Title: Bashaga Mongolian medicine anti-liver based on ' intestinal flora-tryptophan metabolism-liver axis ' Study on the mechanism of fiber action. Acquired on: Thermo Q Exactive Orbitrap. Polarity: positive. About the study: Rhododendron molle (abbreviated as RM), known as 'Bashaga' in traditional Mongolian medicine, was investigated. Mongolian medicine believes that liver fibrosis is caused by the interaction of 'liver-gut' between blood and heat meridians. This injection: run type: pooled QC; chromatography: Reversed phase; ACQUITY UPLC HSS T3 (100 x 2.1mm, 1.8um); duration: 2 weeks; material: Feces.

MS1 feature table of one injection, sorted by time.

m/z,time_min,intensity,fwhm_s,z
327.290,9.08,2.6e5,15,-
208.021,9.08,1.7e5,26,-
391.284,9.08,1.7e5,15,-
389.248,9.08,1.6e5,15,-
365.269,9.12,2.1e6,7,-
310.274,9.12,1.4e6,9,-
428.152,9.12,1.3e6,13,1
389.269,9.12,1.2e6,9,-
546.353,9.12,1.0e6,11,-
487.834,9.12,8.2e5,9,-
287.648,9.12,4.2e5,9,-
508.340,9.12,4.0e5,9,-
476.843,9.12,3.9e5,9,-
492.378,9.12,2.9e5,15,-
142.991,9.12,1.8e5,52,-
130.522,9.12,1.4e5,22,-
465.821,9.16,1.7e6,9,-
908.651,9.16,1.1e6,9,-
454.830,9.16,1.1e6,9,-
499.324,9.16,9.4e5,15,-
371.295,9.16,7.9e5,9,-
293.248,9.16,7.8e5,9,-
132.035,9.16,5.2e5,91,-
748.445,9.16,2.4e5,28,-
514.323,9.16,1.5e5,9,-
160.984,9.16,1.4e5,13,-
101.509,9.16,1.4e5,19,-
326.196,9.16,1.4e5,15,-
443.808,9.19,2.3e6,9,-
309.243,9.19,2.2e6,9,-
277.216,9.19,1.8e6,11,-
413.378,9.19,1.5e6,65,-
697.522,9.19,1.5e6,9,-
347.219,9.19,1.3e6,9,-
429.282,9.19,1.3e6,9,-
432.267,9.19,1.0e6,15,2
200.228,9.19,9.4e5,88,-
307.227,9.19,6.0e5,17,-
717.395,9.19,5.5e5,13,1
424.305,9.19,5.0e5,6,1
359.202,9.19,4.9e5,15,-
805.484,9.19,4.2e5,13,-
440.361,9.19,4.2e5,11,-
413.342,9.19,4.0e5,11,-
863.527,9.19,3.8e5,17,-
473.326,9.19,2.8e5,13,-
474.431,9.19,2.6e5,9,-
519.405,9.19,2.3e5,39,-
200.221,9.19,1.9e5,75,-
573.318,9.19,1.9e5,11,-
412.233,9.19,1.7e5,17,-
100.014,9.19,1.7e5,11,-
256.300,9.19,1.6e5,11,-
179.986,9.19,1.6e5,15,-
355.263,9.19,1.5e5,13,-
489.231,9.19,1.5e5,13,-
411.326,9.23,1.6e6,9,1
321.240,9.23,1.5e6,11,-
398.200,9.23,1.4e6,15,-
359.295,9.23,1.3e6,9,-
421.795,9.23,9.6e5,11,-
825.554,9.23,6.6e5,9,-
179.143,9.23,6.2e5,6,-
165.128,9.23,4.4e5,11,-
181.159,9.23,4.0e5,13,-
453.336,9.23,3.5e5,15,-
341.305,9.23,3.2e5,17,-
165.114,9.23,1.3e5,17,-
380.301,9.26,1.9e6,11,-
385.256,9.26,8.5e5,9,-
329.269,9.26,5.2e5,13,-
311.258,9.26,4.5e5,15,-
363.289,9.26,4.0e5,13,-
275.237,9.30,1.3e6,9,-
355.282,9.30,9.3e5,9,-
205.195,9.30,8.7e5,11,-
300.290,9.30,8.6e5,6,-
781.529,9.30,8.0e5,13,1
313.253,9.30,7.5e5,9,-
131.086,9.30,6.1e5,9,-
151.112,9.30,4.1e5,13,-
179.180,9.30,3.9e5,13,-
417.336,9.30,3.7e5,41,-
475.286,9.30,3.0e5,39,-
195.175,9.33,2.3e6,9,-
229.195,9.33,2.1e6,9,-
365.321,9.33,2.1e6,9,1
501.340,9.33,2.0e6,9,-
245.190,9.33,2.0e6,9,-
411.363,9.33,1.9e6,9,1
175.148,9.33,1.9e6,11,-
149.133,9.33,1.9e6,11,-
191.180,9.33,1.8e6,13,-
315.268,9.33,1.5e6,9,-
205.159,9.33,1.5e6,9,-
631.454,9.33,1.5e6,11,-
737.502,9.33,1.5e6,11,1
629.439,9.33,1.4e6,11,1
133.101,9.33,1.4e6,9,-
187.148,9.33,1.4e6,9,-
